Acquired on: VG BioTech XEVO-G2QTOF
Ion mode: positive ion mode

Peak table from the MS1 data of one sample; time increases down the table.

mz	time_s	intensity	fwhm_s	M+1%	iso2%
318.042	125	4.3e2	1	-	-
476.128	125	6.4e2	2	-	-
139.038	127	7.2e2	4	-	-
413.183	128	7.3e2	1	-	-
309.201	128	7.1e2	2	-	-
209.042	128	4.9e2	2	-	-
282.111	128	4.8e2	4	-	-
309.197	128	4.6e2	1	-	-
182.118	128	8.8e2	4	-	-
345.141	128	7.5e2	2	38	-
225.085	128	4.4e2	2	-	-
181.049	128	1.1e3	1	-	-
353.084	128	6.1e2	1	31	-
181.066	128	5.3e2	2	-	-
607.241	128	4.8e2	2	-	-
467.053	129	6.0e2	2	-	-
400.154	129	5.4e2	1	-	-
181.050	129	8.8e2	2	-	-
411.071	129	7.6e2	2	27	-
150.072	129	7.5e2	2	13	-
169.048	129	5.3e2	3	-	-
309.202	129	4.2e2	1	-	-
197.042	129	5.7e2	2	-	-
190.106	129	4.7e2	1	-	-
411.065	130	7.6e2	1	-	-
321.096	130	7.1e2	2	-	-
253.153	130	6.6e2	1	-	-
356.106	130	9.9e2	3	-	-
328.197	130	9.6e2	1	-	-
370.242	130	7.9e2	1	-	-
353.088	130	9.0e2	2	-	-
411.076	130	5.7e2	0	-	-
345.144	130	6.9e2	1	-	-
373.114	130	5.6e2	1	-	-
321.091	130	4.6e2	1	-	-
414.195	130	1.3e3	3	27	-
488.179	130	4.4e2	1	-	-
313.092	130	4.3e2	4	-	-
458.158	131	6.3e2	3	-	-
371.098	131	5.7e2	2	-	-
337.091	131	4.5e2	1	-	-
157.048	131	5.5e2	1	-	-
259.129	131	8.3e2	3	20	-
467.058	131	4.6e2	1	-	-
426.026	131	4.3e2	1	-	-
556.209	132	5.4e2	1	-	-
178.048	132	9.4e2	1	-	-
414.196	132	9.5e2	1	-	-
400.140	132	8.9e2	2	-	-
233.100	132	4.8e2	1	-	-
394.047	132	4.5e2	2	-	-
251.424	132	1.4e3	2	-	-
115.086	133	6.0e2	1	-	-
141.958	133	4.5e2	5	-	-
556.214	133	4.7e2	2	-	-
254.151	133	4.5e2	1	-	-
89.107	133	4.4e2	2	-	-
178.050	133	1.1e3	3	-	-
427.207	133	5.8e2	2	-	-
233.096	133	4.4e2	1	-	-
190.050	133	5.0e2	2	-	-
322.213	134	1.1e3	4	19	-
123.043	134	8.1e2	3	-	-
125.566	134	4.6e2	3	-	-
458.161	135	4.4e2	2	-	-
373.113	135	5.0e2	2	-	-
171.066	135	4.5e2	1	-	-
322.217	135	5.3e2	1	-	-
147.069	135	4.9e2	1	-	-
167.069	135	4.9e2	2	17	-
138.055	136	6.6e2	3	-	-
307.096	136	5.2e2	1	-	-
181.048	136	5.1e2	2	-	-
192.065	136	1.4e3	3	-	-
209.092	136	1.3e3	3	-	-
454.647	136	4.9e2	1	-	-
250.136	136	4.2e2	1	-	-
138.090	136	4.8e2	3	-	-
131.049	137	6.7e2	3	-	-
427.212	137	5.2e2	2	-	-
355.096	137	6.2e2	1	-	-
121.064	137	7.1e2	2	-	-
603.220	137	8.1e2	2	-	-
149.058	137	5.7e2	2	-	-
181.084	137	5.0e2	1	-	-
261.084	137	4.4e2	1	-	-
427.208	137	5.1e2	2	33	-
603.233	137	5.7e2	1	-	-
605.230	138	8.2e2	1	-	-
135.568	138	7.1e2	1	-	-
130.965	138	5.3e2	4	-	-
137.061	138	4.6e2	2	-	-
137.058	138	7.6e2	1	-	-
542.222	138	8.6e2	2	-	-
415.099	138	4.4e2	1	-	-
165.055	139	7.7e2	3	-	-
604.224	139	6.2e2	1	-	-
415.102	139	5.2e2	1	-	-
237.087	139	4.2e2	3	-	-
241.090	139	6.4e2	1	-	-
